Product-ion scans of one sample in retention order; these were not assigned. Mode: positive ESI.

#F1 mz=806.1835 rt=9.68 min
BEGIN PEAKS
803.5471:5841
803.2936:1318
802.5629:2227
801.5488:2911
760.4696:1387
721.4656:1159
676.3552:2319
675.3723:3432
644.4464:1205
626.5179:3136
625.5159:2865
550.2641:1341
549.2704:1455
549.1274:1250
527.3160:1455
526.3177:1137
499.3293:1568
498.3102:3386
497.3069:10000
481.5297:1205
466.3191:1227
434.2343:1410
414.2260:1387
397.1498:2273
355.2770:1318
333.2039:1364
314.2752:1682
313.2798:1978
279.2921:1137
255.1944:1227
239.2377:1182
213.0947:1137
205.0894:1137
164.1029:1250
161.0579:1159
127.0451:1227
END PEAKS

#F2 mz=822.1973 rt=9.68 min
BEGIN PEAKS
805.5053:3917
804.5084:10000
721.4709:4084
666.5314:5584
624.4961:3832
596.2919:6583
578.2842:4665
570.3267:3667
507.2273:3667
506.2462:3667
494.5585:5584
473.3547:4084
472.7747:3500
463.2900:3582
457.2785:3417
439.2791:3417
422.2707:3667
419.2662:3417
414.2407:3582
395.2246:3749
360.1022:3749
353.2020:4084
317.3686:3500
317.2070:3832
303.1482:3582
297.0363:3417
263.1976:3917
252.8789:3832
222.0058:3832
209.1189:3749
202.9910:4249
201.1298:3999
179.1237:4583
169.9565:4084
164.1069:5082
158.9635:3500
END PEAKS

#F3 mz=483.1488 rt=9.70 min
BEGIN PEAKS
481.5145:9098
481.3451:2383
481.3193:1343
481.2542:5103
480.5150:10000
480.2487:1745
465.3318:1309
462.3016:1343
457.7430:1712
441.3357:1913
436.8388:1611
436.4604:1443
428.7409:1443
426.7076:1778
424.0848:1309
407.8703:1947
385.2380:1678
382.3153:1309
371.1683:1510
368.2716:1309
354.2579:1343
350.9395:1410
349.2564:1343
339.2905:1410
305.0504:1880
284.2938:1410
280.1940:1410
279.1937:8456
267.0963:1510
257.2724:1309
256.2706:1376
221.0730:1309
219.1096:1476
217.1668:1645
164.1133:1645
156.0739:1376
END PEAKS

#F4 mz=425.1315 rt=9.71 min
BEGIN PEAKS
423.4498:2764
423.3380:3159
423.2996:2764
423.2001:3420
423.1298:2106
408.7630:2303
377.2470:2632
377.2006:2368
356.2303:2368
353.1201:2896
351.2975:2368
351.1744:2303
349.2681:10000
347.1471:3554
340.1966:3091
328.0905:2632
295.1939:3355
291.1255:2303
288.9268:2368
283.2441:3355
279.1029:3290
272.0990:2435
270.8726:2961
253.0755:2632
241.1725:3026
227.1955:3554
227.1385:2961
218.9212:2368
203.0711:2435
198.1497:2632
193.0951:3420
181.0547:3420
66.0949:2697
END PEAKS

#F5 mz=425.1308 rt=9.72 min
BEGIN PEAKS
423.3721:3668
423.3154:3303
403.2970:3852
402.8935:3211
393.2689:3486
393.2215:4035
387.8140:4312
375.7137:3668
368.2408:3395
360.8921:3211
357.2433:4680
356.2306:3762
349.2749:4770
335.2299:4035
301.2111:4035
297.8323:4129
288.9221:10000
288.1685:3303
272.0462:4312
260.1427:4312
242.1004:4770
238.9400:3668
216.1414:3486
211.1094:3945
198.0571:4035
193.0148:4770
179.1131:3395
165.0961:3668
158.9635:3395
150.9184:3852
145.1007:3762
END PEAKS

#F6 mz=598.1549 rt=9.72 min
BEGIN PEAKS
596.5830:7973
596.3903:10000
595.9174:7973
595.4149:8554
595.3672:5654
588.9029:5942
588.8691:7685
587.9268:6381
584.3940:5654
583.3854:6523
579.5757:7104
579.4370:6381
555.0006:6381
553.2626:5800
532.2883:6235
473.3679:7104
470.3591:6089
465.2885:5654
443.3178:8119
437.4668:6523
386.7722:6958
351.3793:8700
345.2436:5654
340.3669:5800
313.3329:6235
311.2896:6089
291.3188:6669
285.2503:6523
263.1267:6958
233.1253:6958
191.1393:5654
188.1548:5508
177.1105:7250
171.0887:5800
158.9660:6669
112.9837:6089
END PEAKS

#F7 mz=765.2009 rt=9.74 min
BEGIN PEAKS
763.6035:8008
763.4932:8700
763.3723:3463
762.4954:10000
762.3903:2900
761.4865:5238
724.4572:3029
669.4531:2640
659.5897:3073
636.6047:2425
605.4885:2381
604.9577:2338
603.4559:3290
593.6744:2554
586.4601:3160
585.4481:6709
538.3063:3160
537.3035:4200
523.5822:2338
507.3988:2338
507.1379:2598
506.2285:2640
470.2775:4416
469.2769:8484
430.9066:2338
402.2906:3073
344.2017:2554
335.2503:2381
319.2235:5800
311.2592:2987
285.2440:6146
249.1522:2900
233.0823:2338
219.1743:2856
172.0907:2338
107.0920:2598
END PEAKS

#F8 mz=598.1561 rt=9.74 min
BEGIN PEAKS
596.5941:6602
596.4337:6215
596.3963:10000
596.3624:4273
596.2422:5828
595.9653:5340
595.3844:9422
595.3244:4273
587.3923:4469
585.3972:5242
576.5519:4273
566.4708:4176
553.3752:4758
504.3407:4758
475.3183:4660
417.3250:5730
396.3017:5242
374.1877:4273
373.1892:4371
343.1945:5437
341.1918:4660
340.3568:5437
321.2556:4371
321.0987:5437
315.2275:4273
285.2493:7187
283.2807:4273
281.2613:4273
279.1958:4953
256.2607:4758
255.1913:4758
247.1646:4273
227.1263:4273
226.9554:5437
155.1028:5437
149.0952:5242
END PEAKS

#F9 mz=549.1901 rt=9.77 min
BEGIN PEAKS
547.4550:5066
547.3632:8229
546.3956:10000
542.3814:4684
509.7851:6709
505.3124:5316
425.3679:5949
425.2120:6582
399.0556:5822
396.1429:5189
359.2831:5066
355.2207:5571
341.2062:4684
333.2359:4939
330.2130:5571
317.1806:4811
308.3015:4431
290.1954:5066
289.0845:4684
279.1922:5316
277.1874:5189
268.1344:4811
263.1556:4939
254.2986:5316
253.1257:4431
221.1171:9367
217.1547:4939
205.1606:5444
185.1313:5699
184.0390:5822
109.1010:5316
END PEAKS

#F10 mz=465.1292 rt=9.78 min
BEGIN PEAKS
463.3649:1565
463.2784:5113
463.2171:1526
456.9890:1374
437.6871:1412
417.7598:1488
411.2285:1450
409.2539:1335
406.2892:2748
405.2964:10000
402.3781:1602
397.3678:2365
386.2360:1450
347.7921:1602
347.2505:1488
321.2661:2061
219.1358:1526
215.1418:1335
214.1213:1335
175.1480:1831
174.0200:1335
159.1190:2022
157.1271:1985
149.1364:1374
147.0488:1602
140.0041:1412
137.9887:1450
129.0877:1870
127.0854:2290
123.1190:2061
121.1024:1602
95.0820:1602
END PEAKS

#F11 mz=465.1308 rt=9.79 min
BEGIN PEAKS
463.3598:1667
463.2766:1458
463.2156:2125
462.3780:1500
447.3112:1625
423.2793:1250
414.0988:2250
411.7494:2041
411.2366:2001
406.2991:6044
406.2556:2083
405.2962:10000
336.3018:1833
303.2348:1667
249.1552:2292
226.9462:1917
199.0272:1625
188.0618:1792
177.1713:1833
175.1507:1875
166.1307:1959
163.1482:1917
151.1506:1792
147.1190:1584
137.0622:1792
133.9833:1667
133.1011:1709
131.0783:2041
125.0988:2708
121.1024:1542
119.0825:1667
113.0418:1542
95.0878:2167
95.0509:1709
END PEAKS

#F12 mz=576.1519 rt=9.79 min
BEGIN PEAKS
574.4051:10000
573.9263:3538
573.8882:3231
573.8310:3538
573.4138:7923
573.3542:3923
572.4398:3462
572.4017:4462
565.3931:5692
559.4214:3231
540.3486:3154
530.4036:5231
529.3915:4923
492.1601:4308
459.3604:3615
443.3468:3154
442.8651:3538
411.7251:4385
403.7565:3308
357.2420:6462
349.2633:4154
348.2562:3846
333.1814:4538
315.2767:3385
312.2310:3231
288.2017:3308
277.2139:3154
249.1483:8154
248.1761:5154
191.1089:3538
177.1157:3846
157.1046:3615
156.0488:4308
147.0778:3385
137.0622:4308
132.0393:3462
END PEAKS

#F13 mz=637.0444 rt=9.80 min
BEGIN PEAKS
620.2935:3621
619.2972:3931
618.5732:1792
615.4379:1930
603.4506:1621
595.2654:1723
587.2628:4069
580.2464:1586
578.2809:2310
566.8730:1759
566.3755:2206
563.3107:1759
560.2653:5239
559.2687:10000
550.2984:1552
549.2838:1723
535.2674:1828
505.2480:2550
504.2460:1965
499.3517:1552
491.2378:1861
486.2036:1552
474.2382:1723
473.2273:2413
470.1430:2137
459.2764:1861
459.2150:2655
447.8165:1896
430.9113:1552
408.2355:1828
362.9269:3517
331.1937:1930
310.3315:2241
262.2524:1621
221.1082:1621
158.9644:1621
END PEAKS

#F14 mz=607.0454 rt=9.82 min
BEGIN PEAKS
605.4213:1785
604.4766:1728
603.4113:1468
599.9526:892
591.4990:892
580.2667:1803
579.2943:1208
578.2590:1933
576.3867:1190
549.2736:2118
548.2724:9520
547.4453:892
547.2693:10000
520.2417:1412
519.2346:1840
505.2241:2100
504.2557:911
503.2641:929
492.2550:1041
491.2125:1208
475.2357:1840
473.2330:2882
462.2393:2045
461.2325:4797
460.2245:4293
459.8312:1097
459.2159:1840
448.2269:1208
447.2196:1915
445.1956:1376
433.2391:1970
334.0539:929
280.1908:1041
265.1255:929
215.1244:985
133.9833:873
END PEAKS

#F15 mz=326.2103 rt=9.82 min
BEGIN PEAKS
320.0581:1548
298.2892:2167
297.7464:1681
294.2746:2301
280.1642:1548
266.8164:1548
257.2692:3452
256.8567:1991
256.2988:1991
256.2630:10000
256.0312:2610
253.2160:1726
248.0539:1548
237.2050:2344
236.7914:2344
236.2130:1991
235.2082:1505
221.1142:1726
218.8974:2301
217.2018:1814
200.8734:1946
193.0507:1548
177.0919:2080
151.1115:1859
139.1178:1770
131.0874:1814
111.1141:1548
107.9690:1946
97.1030:2035
95.0878:2344
71.1048:1859
END PEAKS

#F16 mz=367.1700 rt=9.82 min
BEGIN PEAKS
365.3050:4666
365.1408:10000
365.0702:5666
353.7708:5000
347.2580:4889
328.1226:5000
324.3449:4889
311.1666:4445
252.8758:4777
219.2214:4777
184.8919:9108
141.1485:4666
END PEAKS

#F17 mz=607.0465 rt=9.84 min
BEGIN PEAKS
579.2982:619
579.2565:455
578.2454:338
550.2642:395
549.2728:971
548.2718:3219
547.3522:341
547.2691:10000
522.2653:370
520.2552:434
519.2392:729
506.2238:334
505.2244:1109
492.2501:405
473.2341:630
462.2314:793
461.2307:1135
460.2224:1316
447.2141:1142
433.2366:605
431.1927:402
END PEAKS

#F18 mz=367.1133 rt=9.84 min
BEGIN PEAKS
365.2997:4390
365.2676:5367
365.1614:5610
365.1307:5000
365.0927:6588
364.2899:5610
349.2669:4757
347.0790:4636
341.1795:10000
339.2239:4636
331.7406:5732
326.1785:6342
309.2420:4879
309.1230:5853
305.2514:4511
299.8859:5853
295.2070:5610
266.1079:4879
263.0296:5243
257.1020:4757
234.1192:7808
231.0024:5489
220.2153:5367
181.0999:4636
164.9119:4268
145.1000:5000
138.8479:6220
104.0310:4636
68.0374:4511
END PEAKS

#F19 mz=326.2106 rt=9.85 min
BEGIN PEAKS
324.3229:5000
322.2404:2835
316.6809:3657
299.2039:3358
292.2125:3805
286.3097:3358
285.2735:2612
284.2794:3506
257.2627:4028
256.2633:10000
235.2045:2612
176.1132:2686
172.1636:3657
87.9796:3582
END PEAKS

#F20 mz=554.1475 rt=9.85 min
BEGIN PEAKS
552.6247:7335
551.6176:6169
551.3563:9834
551.2415:7335
546.4487:9502
535.3374:7169
522.3482:7003
483.3608:8505
482.3768:6671
459.1013:6335
437.3913:6671
420.9097:6502
418.2356:7335
360.3361:8166
355.2242:6837
341.2538:6671
330.2272:10000
329.1360:7169
305.2722:7502
301.2176:6169
299.1557:7003
268.1669:6837
265.1706:6837
249.1519:7335
232.1381:7668
227.1995:6169
226.9521:6671
221.1347:6169
212.0326:8166
192.1115:6335
191.0152:8166
163.0770:7502
145.0981:6000
135.0796:6502
END PEAKS

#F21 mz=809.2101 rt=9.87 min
BEGIN PEAKS
807.5131:10000
806.5078:4702
806.0365:1356
805.5846:1356
805.5076:9015
775.6599:892
773.4686:948
770.8453:855
766.6077:1078
690.6796:873
669.4156:873
553.2920:1190
551.3818:1041
551.2869:2546
498.3117:2100
497.3063:3309
435.1176:948
425.1830:929
415.2333:873
385.1922:966
373.1101:1413
349.2408:2063
335.2108:1320
333.2014:1245
332.0633:911
300.1789:855
291.1962:1097
273.1894:836
257.2712:911
257.2042:892
248.0936:873
239.2334:1487
231.1416:1022
151.1138:929
144.1026:985
138.0541:929
END PEAKS

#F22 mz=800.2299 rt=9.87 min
BEGIN PEAKS
798.6965:3509
798.5700:10000
797.5784:2852
797.4861:2895
704.4664:2368
683.6422:1974
625.5146:4300
625.3861:2106
624.5195:8466
603.4503:3684
585.6190:2675
584.6031:3729
557.5804:2675
545.4304:2368
507.4241:2236
497.3522:2106
487.3461:2236
455.3354:2236
425.3062:2018
403.2566:2150
395.1769:1974
392.2823:2106
361.1525:2106
339.2734:2368
313.2726:2545
259.1355:3948
236.9137:2589
230.1291:2282
226.9488:5441
223.1279:2236
189.0865:2236
158.9709:1974
137.0551:2193
135.0842:2150
135.0472:2193
97.0990:2061
END PEAKS

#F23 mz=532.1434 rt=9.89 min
BEGIN PEAKS
530.3860:3791
529.3726:10000
525.3178:3334
522.3708:2943
518.7747:3007
497.3964:2353
497.3609:2550
465.3049:3269
465.2491:2419
465.2175:3726
458.2061:3596
444.3778:2288
438.3323:2484
436.2391:2353
429.0737:3137
348.1890:2616
341.3788:2550
332.2845:2419
330.2524:4446
318.1949:3007
315.2340:2288
307.1945:2746
294.2400:2353
280.2271:2419
254.9780:2550
249.1550:2353
246.1890:2943
243.1757:2484
233.1458:2746
233.0880:2288
175.0399:3269
161.1158:3399
133.0840:2288
END PEAKS

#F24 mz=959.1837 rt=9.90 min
BEGIN PEAKS
957.6815:3273
957.5198:3039
956.5302:2851
955.5994:3411
955.5020:2851
916.4448:5140
915.4365:8600
875.4449:2197
797.5250:3832
682.3605:5468
681.3426:10000
637.2219:4113
628.4504:2430
619.1953:2383
593.2770:3738
585.6066:3085
584.6166:2851
583.2432:2617
548.2715:4113
539.3331:2523
531.2183:2197
521.2449:4066
520.2399:5187
497.2234:2383
480.5121:4672
454.1540:2523
368.2593:2477
345.0606:3926
345.0251:7242
326.2036:2758
289.9884:2244
232.9500:2244
165.1342:2244
164.1078:2570
148.9298:2898
141.0538:2197
END PEAKS

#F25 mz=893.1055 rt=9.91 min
BEGIN PEAKS
891.5483:3624
891.4483:2921
890.5795:3793
877.4578:2894
876.4620:2809
875.4504:6349
848.4221:3876
847.4237:7050
808.3923:3960
807.3956:7219
806.4075:1882
769.3736:2331
768.3664:3344
767.3571:4468
759.3431:1967
725.3415:1910
711.3306:1882
667.4625:1938
655.2712:3820
638.2225:2754
634.3107:7950
625.2582:1827
602.2900:2248
585.2295:1995
584.2604:2725
583.2526:10000
519.2319:2444
459.0508:1882
457.1120:2022
407.3226:1938
401.0407:3034
375.2619:1798
329.0291:1967
313.2722:2500
286.9789:3119
270.9841:3344
END PEAKS

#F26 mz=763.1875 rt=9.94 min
BEGIN PEAKS
761.4891:2039
760.8465:1616
760.6158:1840
759.6190:1443
759.4988:1368
759.4489:1666
696.4697:1293
659.6081:1244
658.5834:1293
631.9115:1244
611.3653:1443
603.4486:1343
585.4423:1989
576.8751:1269
573.4531:1368
536.2938:1716
510.4491:1293
505.2915:1293
485.1291:1244
470.2853:3581
469.2760:10000
468.6845:1343
452.2727:1790
433.3129:1219
409.2001:1343
406.2947:1666
405.2978:4326
357.2519:1219
344.1194:1219
317.2122:3581
268.1110:1269
263.1647:1418
243.0916:1641
229.2239:1193
213.1464:1343
159.0860:1244
END PEAKS

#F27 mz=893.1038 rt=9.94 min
BEGIN PEAKS
891.4260:2455
888.5941:2239
876.5178:2945
876.4503:4968
875.4534:4080
847.4187:4232
817.3959:1932
809.3947:2639
808.3918:3436
807.3946:5827
806.0689:1901
768.3531:3159
767.3582:8095
765.3653:3741
763.4936:1993
711.3362:2024
698.3196:2239
656.2737:1962
655.2818:2269
635.3123:4570
634.3090:7300
602.2813:1780
585.2487:3191
584.4905:1901
584.2477:3036
583.2532:10000
519.2427:2545
511.1508:2024
430.1992:2545
401.0456:2177
387.0299:2545
287.0774:1810
281.0802:1749
279.0885:1962
270.9873:5000
145.1002:2730
END PEAKS

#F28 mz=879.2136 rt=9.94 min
BEGIN PEAKS
877.6666:1247
877.5533:7690
877.4692:10000
876.5894:2069
875.5496:1778
875.4476:1220
739.3466:1353
613.4929:1274
613.4485:1406
583.2477:2201
527.3044:2017
499.1548:1406
498.3504:1326
495.5716:1751
494.5693:1379
473.0687:1194
470.2972:1140
459.0408:1168
455.3387:1168
415.2298:1910
414.2639:1485
414.2268:6130
405.2881:2998
396.2115:2918
391.2142:1168
362.9240:1565
359.2256:1220
357.1955:1168
346.2046:1379
318.1588:1220
301.2080:1220
241.0696:1140
226.9607:1140
225.1116:1300
223.1306:2069
138.0912:1406
END PEAKS

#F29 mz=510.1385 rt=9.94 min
BEGIN PEAKS
508.5793:10000
508.3560:913
507.7191:955
507.4232:1100
507.3370:1266
507.2789:830
499.8442:1100
499.3518:1058
493.5683:1038
471.8089:955
464.4032:975
440.2378:955
439.3113:934
431.8229:892
398.2282:872
382.2038:934
373.7209:872
373.2094:955
367.2550:934
329.2030:913
306.8904:872
295.1791:851
289.1842:1556
287.2123:851
282.8312:872
282.2859:1058
274.1634:955
251.1154:934
245.1281:1141
222.1297:975
221.1165:913
215.1763:913
188.1187:975
165.1212:809
144.0760:809
111.0466:1411
END PEAKS

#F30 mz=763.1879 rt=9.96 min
BEGIN PEAKS
761.6368:1745
761.5605:3457
761.4772:5135
760.4786:2450
759.8243:1745
759.6132:2751
759.5258:2382
759.4166:1980
749.5257:2316
747.4939:2382
653.4160:1812
633.4838:2047
605.4685:1678
604.4652:2181
603.4623:2483
568.5554:1711
537.3011:1845
535.2866:4128
470.2793:3422
469.2734:10000
468.2498:1980
425.2195:1812
405.2963:1678
361.2353:2887
357.1882:1678
317.2073:7955
313.2704:6106
295.2648:1779
289.1788:2751
277.2145:1644
273.2022:2114
255.0382:1980
179.1420:2618
173.0430:2147
159.1941:1745
91.0560:1845
END PEAKS

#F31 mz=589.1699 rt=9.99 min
BEGIN PEAKS
587.4302:504
587.3818:552
546.4180:576
545.4051:739
544.4034:3428
543.4007:10000
501.3524:354
473.2463:312
461.2703:318
393.2953:624
375.2475:378
360.2649:660
359.2527:1267
358.2455:528
357.2390:2773
330.2145:1776
329.2711:588
329.2074:6064
315.2050:318
313.9530:456
301.2126:642
295.1798:324
290.1818:750
289.1776:2317
287.1984:420
253.1422:840
252.8820:336
249.1481:354
248.1749:336
203.1077:306
193.1214:570
184.8877:300
173.0971:474
END PEAKS

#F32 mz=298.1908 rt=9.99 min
BEGIN PEAKS
296.2544:2714
264.2479:3286
227.1981:2644
226.1884:2714
220.9336:2714
214.8821:2644
209.1764:3357
208.9721:2999
207.1755:10000
207.1149:3500
190.1774:2644
189.1663:3213
184.8904:3715
177.1660:2785
165.1610:3785
165.1395:2644
151.1481:2785
147.1164:3072
142.0104:2785
141.0972:3213
135.1167:3213
133.1185:4357
133.1012:3785
129.0945:3072
123.1187:3427
123.0815:4000
111.1161:2928
84.0139:3213
END PEAKS

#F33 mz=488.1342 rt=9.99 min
BEGIN PEAKS
486.5032:2857
486.3647:6033
485.8494:3335
485.7748:2778
485.3548:10000
485.2990:6351
450.2835:3176
420.8647:2541
390.2238:4129
389.0767:3731
362.2200:3494
351.2000:4129
336.2251:3335
331.1901:4049
330.2093:3651
329.2372:3494
329.2047:2541
309.2002:2937
289.1906:3016
273.0941:4049
272.3087:4525
263.1524:3255
226.9557:3810
211.0717:2778
199.0806:3096
195.1008:3255
192.0757:4843
164.1054:2937
161.0633:2382
END PEAKS

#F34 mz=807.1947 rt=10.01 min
BEGIN PEAKS
805.5027:10000
804.5389:531
803.5520:450
803.5339:495
803.4874:855
797.4543:477
762.4914:666
761.4753:738
723.4383:639
722.4413:657
721.4457:648
720.9674:504
680.4435:666
651.7103:459
579.3352:468
553.2989:450
539.3049:531
523.2442:450
509.3083:432
498.3082:504
497.3740:468
497.3073:1305
469.2665:504
448.3509:414
406.2430:513
334.2011:423
331.1912:495
329.2440:423
322.7191:477
313.2682:423
285.8517:576
271.1667:414
226.9566:630
185.0478:540
140.1075:414
136.0504:423
END PEAKS

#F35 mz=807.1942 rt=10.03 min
BEGIN PEAKS
805.5067:10000
805.4167:1113
804.7184:951
804.5626:1049
804.5142:903
803.5417:1952
797.9274:839
763.5123:1307
762.4805:871
761.4778:1839
735.4847:807
722.4406:1274
721.4616:1629
720.4528:951
696.3982:823
679.4349:1065
639.4103:1338
553.0986:935
541.2946:1355
524.6528:871
498.3108:1484
497.3046:1710
485.7619:855
469.2758:807
457.2701:855
391.1681:871
387.2224:903
374.2377:807
352.8954:807
313.2694:1177
301.0877:790
297.1115:823
273.1436:855
233.1217:790
227.9608:1209
226.9537:1113
END PEAKS

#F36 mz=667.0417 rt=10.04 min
BEGIN PEAKS
665.4838:3694
664.7618:2565
664.4322:3912
663.8539:2477
649.3047:9216
625.2719:3173
621.3063:3130
590.2916:5388
589.2759:5131
581.3115:3912
580.3058:10000
579.3055:2652
566.2243:2477
565.2802:2911
565.2454:3565
563.2990:5173
548.2368:3478
547.2432:3824
538.2621:3997
536.3071:2694
535.3051:2782
522.2513:2608
521.2486:9951
504.2482:7994
503.2427:9386
492.2149:4954
465.2337:3955
452.2164:3173
450.2877:3130
422.2434:3347
402.0031:2521
311.2872:3217
278.2834:4869
263.1138:3042
249.1459:2652
158.9651:2477
END PEAKS

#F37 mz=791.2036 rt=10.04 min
BEGIN PEAKS
789.4462:3767
788.8688:3648
788.6982:4294
788.5636:3707
787.5657:3648
786.9919:2766
774.3864:3119
745.4831:3590
713.4167:3119
618.5597:3002
617.6471:2766
617.5572:5178
616.5480:10000
580.5267:5297
565.3202:2766
497.3225:2706
469.2791:5884
445.2458:3002
443.3386:2706
417.1175:2825
409.2013:3002
393.2569:3178
345.2447:3471
340.2880:4239
328.2019:3531
312.2804:3414
300.2922:4826
283.3027:3767
282.2827:5531
275.1998:3002
249.1584:3884
221.1438:4001
192.9843:2825
189.1606:3119
185.8199:2825
145.0479:2883
END PEAKS

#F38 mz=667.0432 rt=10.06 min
BEGIN PEAKS
650.3022:3543
649.3017:6192
623.3155:3245
622.3046:3462
621.3093:2568
607.2816:3109
591.2992:2758
590.2870:3650
589.2775:3922
580.3036:7410
579.2801:2434
567.2502:2649
566.2399:3380
565.2892:4084
565.2441:5977
563.3028:5977
548.2407:2596
547.2334:2649
539.2598:4325
538.2552:3135
537.2487:3190
535.3041:2460
521.2519:5679
504.2485:3948
503.2438:10000
501.2304:2298
493.2537:2325
492.2284:3948
479.2333:2704
467.2378:2217
466.2344:4084
465.2256:7191
451.2108:2730
422.2455:4001
421.2402:7624
226.9536:2379
END PEAKS

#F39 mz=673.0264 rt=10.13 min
BEGIN PEAKS
669.4650:4343
669.4208:3428
669.3563:3143
655.2834:5769
641.3427:2857
641.2702:6801
632.2497:3829
631.2559:4343
620.4441:3143
613.2864:5313
602.2922:2800
600.2622:2971
587.2573:7086
581.2154:7086
573.2470:3656
572.2296:4741
570.2514:2914
558.2255:4741
556.2272:4057
555.2369:10000
538.2292:7543
537.2250:9653
531.2506:2914
515.2422:3543
508.4143:7883
507.4019:4629
431.3028:3085
360.2568:2800
353.1269:2743
314.2820:4629
313.2733:6627
241.2463:2800
195.1215:3085
147.1187:2914
109.0303:3371
47.0717:2800
END PEAKS

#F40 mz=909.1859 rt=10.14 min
BEGIN PEAKS
872.7654:1349
824.5366:1686
810.5231:1940
784.5012:3202
782.5073:1433
768.3168:1657
748.5083:2277
747.4963:2950
740.4902:1770
682.3410:3062
681.3467:5844
634.8627:1433
634.3364:2305
632.3339:2529
631.3273:10000
566.9059:1517
550.4149:1770
540.5196:1574
522.6303:1433
506.1563:1574
485.3843:1546
469.2798:1433
464.3312:1433
430.2206:1349
364.1427:1349
362.9285:1321
347.0981:2164
314.2715:1433
285.2399:2135
276.2570:1377
243.0093:1292
242.9803:1433
208.0754:1601
198.1381:1490
169.0987:1321
145.0526:1292
END PEAKS

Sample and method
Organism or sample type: Cyanobacteria
MS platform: maXis
Preparation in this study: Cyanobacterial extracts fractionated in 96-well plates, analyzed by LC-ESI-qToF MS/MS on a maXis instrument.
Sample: method: LC-ESI-qToF MS/MS, maXis
Data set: Cyanobacteria
